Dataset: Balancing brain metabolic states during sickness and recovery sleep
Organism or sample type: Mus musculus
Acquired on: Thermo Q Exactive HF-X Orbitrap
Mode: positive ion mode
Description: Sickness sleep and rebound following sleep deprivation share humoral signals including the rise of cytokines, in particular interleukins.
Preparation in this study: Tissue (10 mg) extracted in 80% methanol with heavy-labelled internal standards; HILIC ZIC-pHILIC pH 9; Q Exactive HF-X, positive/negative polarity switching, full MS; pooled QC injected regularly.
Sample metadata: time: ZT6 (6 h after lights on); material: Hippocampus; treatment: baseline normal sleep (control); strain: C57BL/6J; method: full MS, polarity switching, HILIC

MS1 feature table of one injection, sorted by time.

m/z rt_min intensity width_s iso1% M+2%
194.084 5.17 2.5e6 12 - -
302.124 5.17 2.5e6 15 16 -
166.068 5.17 3.4e5 21 - -
138.043 5.19 6.0e5 18 - -
197.078 5.19 3.3e5 17 - -
312.151 5.21 3.3e6 12 7 -
114.066 5.21 2.6e6 15 - -
103.054 5.21 2.3e6 17 8 -
139.098 5.21 5.2e5 17 - -
166.083 5.21 4.8e5 10 - -
166.082 5.21 4.5e5 15 - -
166.081 5.21 2.7e5 11 - -
140.079 5.23 6.6e5 16 - -
176.108 5.23 6.1e5 9 - -
131.049 5.23 5.2e5 16 - -
107.049 5.23 4.5e5 17 - -
311.148 5.23 2.9e5 10 - -
152.107 5.24 6.4e5 17 - -
158.090 5.24 4.7e5 15 - -
178.117 5.24 4.3e5 15 - -
198.087 5.24 3.9e5 33 - -
144.080 5.24 3.9e5 19 - -
137.032 5.24 3.7e5 19 - -
414.244 5.24 3.2e5 16 - -
298.096 5.24 2.8e5 52 - -
394.202 5.24 2.7e5 17 - -
217.140 5.24 2.7e5 16 - -
111.081 5.26 3.5e6 15 - -
128.101 5.26 2.3e6 16 - -
149.059 5.26 7.0e5 25 - -
126.077 5.26 6.8e5 14 - -
118.065 5.26 6.5e5 19 - -
220.100 5.26 4.3e5 25 - -
274.091 5.26 2.9e5 30 - -
149.117 5.28 5.3e5 314 - -
176.093 5.30 3.5e5 8 - -
610.182 5.30 2.7e5 169 - -
212.089 5.32 5.0e5 18 - -
176.133 5.32 3.3e5 15 - -
387.200 5.32 3.1e5 16 - -
204.123 5.34 6.0e6 7 - -
219.097 5.34 5.1e6 25 - -
488.393 5.34 9.3e5 117 - -
184.060 5.34 4.7e5 24 - -
301.138 5.34 3.5e5 17 - -
254.123 5.36 5.2e5 26 - -
212.089 5.36 4.9e5 16 - -
412.202 5.36 2.8e5 14 - -
194.084 5.38 5.5e6 19 - -
85.076 5.38 2.0e6 5 - -
144.102 5.38 1.4e6 23 - -
129.110 5.38 6.9e5 108 - -
545.459 5.38 3.3e5 64 - -
175.110 5.43 3.1e6 8 - -
714.467 5.43 4.0e5 89 - -
169.084 5.43 3.4e5 12 - -
125.071 5.45 5.4e6 60 - -
112.087 5.45 4.2e6 3 - -
114.066 5.45 3.9e6 58 4 -
101.071 5.45 3.4e6 5 - -
268.103 5.45 3.0e6 8 9 -
202.180 5.45 3.0e6 6 11 -
85.076 5.45 2.7e6 6 - -
110.071 5.45 2.3e6 3 - -
140.082 5.45 2.3e6 3 - -
97.076 5.45 2.1e6 3 - -
84.055 5.45 1.7e6 5 - -
151.097 5.45 1.3e6 5 - -
113.071 5.45 1.3e6 6 - -
99.055 5.45 1.3e6 5 - -
73.076 5.45 1.1e6 3 - -
122.071 5.45 1.1e6 7 - -
126.066 5.45 9.6e5 6 - -
154.097 5.45 8.9e5 6 - -
136.087 5.45 8.3e5 6 - -
128.082 5.45 8.2e5 6 - -
138.066 5.45 7.8e5 6 - -
139.098 5.45 7.4e5 5 - -
125.082 5.45 6.9e5 6 - -
167.092 5.45 6.9e5 8 - -
95.060 5.45 6.8e5 8 - -
152.082 5.45 6.5e5 7 - -
89.071 5.45 5.8e5 6 - -
127.086 5.45 5.1e5 8 - -
164.093 5.45 5.1e5 7 - -
87.055 5.45 3.9e5 8 - -
206.103 5.45 3.5e5 12 - -
138.102 5.45 3.5e5 16 - -
111.091 5.45 3.3e5 9 - -
109.076 5.45 3.3e5 20 - -
130.097 5.45 3.1e5 8 - -
150.066 5.45 3.0e5 21 - -
108.055 5.45 3.0e5 15 - -
188.093 5.45 2.9e5 18 - -
119.070 5.45 2.6e5 19 - -
123.066 5.47 9.7e5 8 - -
179.092 5.47 9.1e5 6 - -
163.098 5.47 6.7e5 6 - -
156.077 5.47 6.1e5 6 - -
165.077 5.47 6.1e5 6 - -
